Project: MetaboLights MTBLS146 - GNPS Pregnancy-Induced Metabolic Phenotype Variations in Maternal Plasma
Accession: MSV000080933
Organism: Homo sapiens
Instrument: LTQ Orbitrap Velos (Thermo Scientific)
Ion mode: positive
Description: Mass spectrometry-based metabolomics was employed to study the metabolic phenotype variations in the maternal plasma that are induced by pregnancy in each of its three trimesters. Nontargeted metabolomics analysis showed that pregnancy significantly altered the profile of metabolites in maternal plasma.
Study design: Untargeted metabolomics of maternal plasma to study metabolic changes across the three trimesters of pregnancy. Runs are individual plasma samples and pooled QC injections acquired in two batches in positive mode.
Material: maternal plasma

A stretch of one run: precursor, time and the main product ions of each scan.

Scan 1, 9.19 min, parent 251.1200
175.1681;1, 179.1387;2, 191.0392;5, 205.0688;12, 206.1620;2, 207.0095;7, 209.0355;5, 215.2166;2, 219.0190;20, 221.0895;2, 222.9979;100, 233.0959;16, 234.0815;2, 236.8049;4

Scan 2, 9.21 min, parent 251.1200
174.9900;1, 178.9026;2, 191.0244;6, 193.0973;1, 195.1286;1, 205.0093;9, 206.1129;2, 207.0526;5, 209.0273;4, 215.2598;3, 219.0332;17, 221.1641;2, 223.0085;100, 224.0074;1, 233.0919;13, 234.0840;1, 237.1095;2

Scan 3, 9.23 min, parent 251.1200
147.1072;2, 174.9597;1, 190.9574;4, 204.9861;11, 207.0300;5, 208.8429;4, 215.1524;1, 217.1187;1, 218.9562;19, 221.1393;1, 222.9910;100, 233.0641;13, 234.2301;3, 236.9427;2

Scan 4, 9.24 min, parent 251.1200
147.1169;5, 179.0678;2, 190.9969;6, 195.2202;1, 205.0165;15, 206.1608;1, 207.0610;6, 209.0332;4, 215.2011;1, 217.0894;1, 218.9934;20, 221.0469;3, 223.0005;100, 233.0886;15, 234.1953;1, 237.0157;2

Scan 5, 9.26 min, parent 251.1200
147.0580;5, 175.0258;1, 177.1208;1, 178.9832;1, 190.9822;6, 204.9840;16, 206.1124;2, 207.0088;6, 208.2315;2, 209.0957;4, 215.2077;2, 217.0835;1, 219.1072;18, 221.0609;2, 223.0210;100, 233.0938;14, 237.0573;4

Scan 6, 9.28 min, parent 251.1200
147.1338;4, 175.0231;1, 177.1104;2, 179.0471;1, 189.0080;1, 191.0718;4, 205.0363;13, 206.1077;1, 207.0266;5, 209.0136;4, 217.1138;2, 218.9906;17, 221.1412;2, 223.0202;100, 224.0253;1, 233.1202;14, 234.2415;1, 237.1100;2

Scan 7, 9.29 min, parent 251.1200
147.0778;3, 175.1408;1, 190.9928;6, 195.0901;1, 205.0263;15, 206.1017;2, 207.1133;6, 209.0317;4, 215.2477;1, 219.0129;17, 221.0872;1, 223.0295;100, 233.1372;13, 234.2279;1, 237.0084;2

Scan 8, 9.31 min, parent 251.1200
147.0736;4, 177.1911;1, 191.0757;4, 205.0892;11, 206.0962;1, 207.0192;7, 209.0815;3, 219.0184;16, 220.9948;1, 223.0207;100, 233.1126;11, 234.2112;1, 237.0415;3

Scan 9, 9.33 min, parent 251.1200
147.1520;2, 175.1524;1, 179.0263;1, 190.9971;5, 195.1506;1, 205.0370;13, 206.2208;2, 207.0794;7, 209.0641;4, 219.0917;20, 221.2271;1, 223.0314;100, 233.2446;9, 237.1045;2

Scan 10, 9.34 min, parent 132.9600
86.1192;9, 87.0709;12, 88.0368;8, 88.9318;100, 89.9717;3, 91.1208;1, 97.1064;2, 100.9919;49, 104.1300;1, 105.0882;12, 115.1303;4, 116.0835;1

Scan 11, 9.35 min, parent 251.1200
147.0420;4, 190.9333;5, 205.0795;11, 206.0817;2, 206.9954;9, 209.0638;4, 215.2449;2, 217.1512;1, 218.9599;20, 221.1971;2, 222.9884;100, 233.0635;11, 234.0733;1, 237.0237;3

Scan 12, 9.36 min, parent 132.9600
86.0672;8, 87.0972;13, 88.0345;6, 88.9921;100, 90.1027;4, 91.0934;3, 101.0263;60, 104.1113;1, 105.1066;14, 115.0371;3, 116.1334;1, 119.0415;2

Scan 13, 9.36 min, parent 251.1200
147.0456;2, 175.1124;1, 191.0093;4, 205.0124;11, 207.0722;5, 209.1441;3, 219.0382;18, 221.1122;2, 223.0156;100, 233.1476;10, 237.1519;2

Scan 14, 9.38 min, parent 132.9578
86.0956;12, 87.0930;15, 88.0973;7, 88.9339;100, 89.9928;5, 97.0925;2, 99.9991;2, 101.0102;61, 105.0838;18, 115.1217;4

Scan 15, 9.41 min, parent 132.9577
79.0930;1, 86.0789;12, 87.0682;16, 88.0572;7, 88.9522;100, 89.9846;5, 91.0915;1, 97.1292;2, 100.0925;1, 101.0055;60, 103.1228;1, 105.0927;17, 115.0844;5, 119.0488;2

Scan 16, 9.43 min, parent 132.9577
73.0839;1, 79.0776;2, 86.1141;10, 88.0656;8, 89.0044;100, 90.0183;4, 101.0376;72, 104.1253;1, 105.1043;17, 115.0795;5, 116.0803;1, 119.1059;2

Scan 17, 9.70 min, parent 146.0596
99.0773;3, 100.1188;13, 102.0847;1, 105.0710;1, 113.9955;3, 115.0417;1, 116.1027;1, 118.0707;13, 127.0562;8, 128.0714;100, 129.0388;3, 146.0628;4

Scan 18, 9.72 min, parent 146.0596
100.1072;18, 102.1120;2, 105.0415;2, 114.1048;3, 115.0527;2, 116.0919;1, 117.0952;1, 118.0943;15, 127.1026;5, 128.0842;100, 129.0609;3

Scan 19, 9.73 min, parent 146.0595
99.0917;3, 100.1350;19, 105.0225;3, 114.0094;5, 115.0191;3, 116.0914;2, 117.0662;2, 118.1405;17, 127.0597;4, 128.0858;100, 129.0357;5

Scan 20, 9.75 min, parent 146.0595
99.0854;3, 100.1081;20, 105.0273;4, 113.9766;5, 114.9321;3, 115.9762;1, 117.0423;3, 118.1196;17, 119.1146;2, 128.0795;100, 129.0273;6

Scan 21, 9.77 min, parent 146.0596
86.0883;2, 99.0592;3, 100.1207;25, 104.9441;3, 114.0813;5, 115.0219;4, 116.0740;1, 117.0745;2, 118.0807;18, 119.0776;1, 127.0561;6, 128.0688;100, 129.0385;6

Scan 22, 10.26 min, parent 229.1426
111.1029;6, 129.1006;40, 141.1417;6, 147.0693;47, 169.1407;1, 173.1236;1, 183.1566;2, 184.1827;2, 186.1718;1, 187.1848;3, 193.1221;11, 197.0525;8, 199.1383;2, 201.1175;4, 202.0646;2, 211.1482;100, 212.1185;3

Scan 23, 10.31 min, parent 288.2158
85.0557;44, 127.1369;19, 144.0730;3, 229.1438;100, 270.2385;1

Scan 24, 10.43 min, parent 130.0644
74.0455;12, 84.1146;100, 86.0644;10, 87.0586;16, 98.1242;7, 102.1249;24, 103.0084;2, 107.1008;1, 111.1493;1, 112.1513;16, 113.1447;11

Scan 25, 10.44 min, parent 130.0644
69.9906;2, 84.0622;100, 85.0786;12, 86.0383;12, 87.0400;20, 88.0860;13, 94.0326;3, 98.1369;10, 99.1051;4, 100.0536;3, 102.0265;40, 103.0523;5, 114.0745;2

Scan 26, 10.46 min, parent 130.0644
56.0371;2, 74.0445;15, 84.1010;100, 85.1046;11, 87.0592;16, 113.1250;15, 119.9155;2

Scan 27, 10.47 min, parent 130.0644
84.0768;100, 85.1032;5, 87.0820;17, 88.0583;14, 95.0846;1, 98.0276;14, 101.1097;3, 102.9383;5, 112.1197;11, 113.1365;14, 127.1034;4

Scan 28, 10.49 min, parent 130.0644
84.0783;100, 86.0734;17, 87.1020;19, 88.0686;21, 89.1262;2, 91.0577;2, 98.0732;10, 99.1378;6, 103.1102;5, 112.1454;13, 113.1261;10

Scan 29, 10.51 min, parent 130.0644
56.0346;2, 84.0816;100, 87.0305;25, 95.0871;2, 98.1310;10, 99.1219;7, 100.0857;1, 112.1521;12, 113.0710;9, 114.1473;1

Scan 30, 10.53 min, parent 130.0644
72.8890;3, 84.0688;100, 86.0161;12, 86.9911;27, 91.0734;2, 97.0781;2, 98.1010;9, 99.0882;11, 102.1125;37, 103.0286;2, 113.1423;14

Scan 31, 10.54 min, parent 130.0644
84.0661;100, 86.0459;12, 86.9539;26, 98.0928;9, 99.0966;4, 102.1104;37, 103.1178;5, 113.0675;13

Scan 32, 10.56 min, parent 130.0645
70.1027;1, 84.0727;100, 86.0769;7, 87.0634;20, 89.1133;1, 91.0515;2, 97.0716;1, 98.1341;12, 99.0897;9, 102.1357;23, 110.0808;3, 112.0766;14, 113.0878;10

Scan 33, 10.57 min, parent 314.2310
107.1176;2, 135.1381;12, 144.1238;3, 153.1666;22, 157.0620;2, 171.1109;3, 254.2981;1, 255.2466;100, 296.2201;2, 297.3705;1

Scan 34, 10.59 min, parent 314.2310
135.1434;12, 144.1262;2, 153.1440;21, 157.0792;1, 171.1559;3, 255.2025;100, 296.3461;2, 297.2882;1

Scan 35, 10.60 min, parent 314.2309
107.1193;1, 135.1243;10, 144.1774;3, 153.1246;22, 157.1635;1, 171.1503;2, 255.2175;100, 296.2545;3, 297.2507;1

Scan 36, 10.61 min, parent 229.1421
83.1052;3, 101.0770;3, 111.0699;6, 117.1394;2, 129.1041;35, 135.1436;2, 141.1879;5, 147.0235;51, 154.9882;2, 157.0913;1, 167.0941;1, 173.1762;3, 176.1964;1, 183.1848;4, 184.0881;2, 185.0763;2, 186.1562;2, 187.1908;3, 193.1920;14, 197.1245;9, 198.1146;2, 199.0270;3, 200.1806;1, 201.1220;5, 211.1075;100, 212.2652;4, 214.0829;1, 220.8328;1

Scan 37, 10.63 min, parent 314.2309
135.1548;10, 144.0952;2, 153.1344;20, 157.0009;1, 171.1444;2, 255.2138;100, 255.8257;4, 282.2847;1, 296.2999;2, 297.3268;2

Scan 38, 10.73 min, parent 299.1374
183.1482;2, 196.0923;1, 197.1057;2, 198.1234;5, 210.1519;2, 211.1438;4, 212.1508;5, 222.1182;2, 223.1588;1, 225.1635;5, 226.1689;9, 227.1863;3, 236.1546;2, 238.1924;8, 239.1900;14, 240.1939;16, 241.2311;1, 252.1852;1, 253.2336;4, 254.2082;17, 255.2169;10, 256.1976;6, 257.2151;11, 258.1964;2, 264.2525;2, 266.2303;1, 267.1696;2, 269.2667;4, 270.2826;1, 271.2465;100, 272.2126;6, 281.2422;8, 282.2061;16, 283.1914;2, 284.2094;26, 285.1820;2

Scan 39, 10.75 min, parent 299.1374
183.1211;1, 196.1960;1, 197.0733;2, 198.0964;6, 210.1217;2, 211.1384;5, 212.1418;6, 214.1708;1, 222.1614;1, 223.1870;1, 225.1436;5, 226.1582;10, 227.1374;4, 236.1270;2, 238.1686;7, 239.1599;15, 240.1577;18, 241.1486;2, 253.2068;5, 254.1890;15, 255.1869;14, 256.1769;6, 257.2109;14, 258.1995;2, 264.1490;2, 266.1750;2, 267.1651;2, 269.1736;5, 270.1731;2, 271.1922;100, 272.2137;6, 281.2227;10, 282.1827;17, 283.1879;2, 284.1828;27, 285.1337;2

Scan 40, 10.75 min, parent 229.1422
101.1159;3, 111.0528;8, 117.1168;1, 129.1028;29, 141.1372;2, 143.0983;2, 147.0689;41, 155.1931;1, 171.2172;2, 173.1576;2, 176.2013;2, 183.1537;5, 185.1435;3, 186.0587;1, 187.1249;5, 193.2078;10, 197.1332;9, 198.9959;2, 201.1253;7, 202.1479;2, 211.1427;100, 212.1430;4, 214.2300;2, 215.2269;1
